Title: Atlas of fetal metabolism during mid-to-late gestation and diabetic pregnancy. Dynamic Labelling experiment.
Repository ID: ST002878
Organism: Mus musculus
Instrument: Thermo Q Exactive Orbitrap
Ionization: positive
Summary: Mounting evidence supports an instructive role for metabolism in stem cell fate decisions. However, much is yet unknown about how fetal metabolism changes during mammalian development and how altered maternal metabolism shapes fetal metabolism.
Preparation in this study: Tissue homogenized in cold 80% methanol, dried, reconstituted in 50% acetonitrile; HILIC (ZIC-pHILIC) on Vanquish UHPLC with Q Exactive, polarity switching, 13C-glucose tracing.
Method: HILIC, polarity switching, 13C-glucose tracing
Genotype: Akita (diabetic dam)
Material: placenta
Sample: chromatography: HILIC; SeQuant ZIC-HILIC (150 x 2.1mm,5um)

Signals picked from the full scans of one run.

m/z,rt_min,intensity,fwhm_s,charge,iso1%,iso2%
293.0619,5.72,5.3e3,13,-,-,-
71.0689,5.77,4.1e4,20,-,-,-
175.0570,5.77,4.1e4,16,-,-,-
285.0123,5.77,3.8e4,13,-,-,-
120.0904,5.77,3.0e4,13,-,-,-
138.0545,5.77,1.9e4,16,-,-,-
279.0920,5.77,1.8e4,56,-,-,-
173.0204,5.77,1.8e4,13,-,-,-
153.0595,5.77,1.4e4,33,-,-,-
323.9819,5.77,1.3e4,16,-,-,-
129.0655,5.77,1.0e4,47,-,-,-
156.1014,5.77,9.9e3,16,-,-,-
72.0723,5.77,9.1e3,13,-,-,-
242.1569,5.77,8.5e3,50,-,-,-
391.2820,5.77,8.4e3,50,-,-,-
97.0650,5.77,6.4e3,47,-,-,-
276.1430,5.83,3.9e4,13,-,-,-
191.9817,5.83,2.6e4,13,-,-,-
128.0703,5.83,2.3e4,20,-,-,-
116.0853,5.83,1.8e4,13,-,-,-
112.0870,5.83,1.6e4,53,-,-,-
116.0817,5.83,1.4e4,20,-,-,-
98.9843,5.83,1.1e4,16,-,-,-
111.0805,5.83,9.1e3,50,-,-,-
128.1067,5.83,8.6e3,50,-,-,-
327.0063,5.83,5.5e3,47,-,-,-
83.0858,5.83,5.2e3,47,-,-,-
218.1095,5.83,5.1e3,47,-,-,-
95.0605,5.89,2.7e4,56,-,-,-
80.9541,5.89,7.8e3,26,-,-,-
290.2674,5.89,6.9e3,50,-,-,-
172.1326,5.94,5.4e4,56,-,-,-
112.0757,5.94,4.8e4,13,-,-,-
263.1308,5.94,4.6e4,10,-,-,-
104.1071,5.94,4.1e4,59,-,-,-
144.9818,5.94,2.7e4,20,-,-,-
138.9190,6.10,7.2e4,22,-,-,-
323.8705,6.40,5.1e4,12,-,-,-
243.9798,6.45,5.3e4,28,-,-,-
395.8109,6.45,5.2e4,12,-,-,-
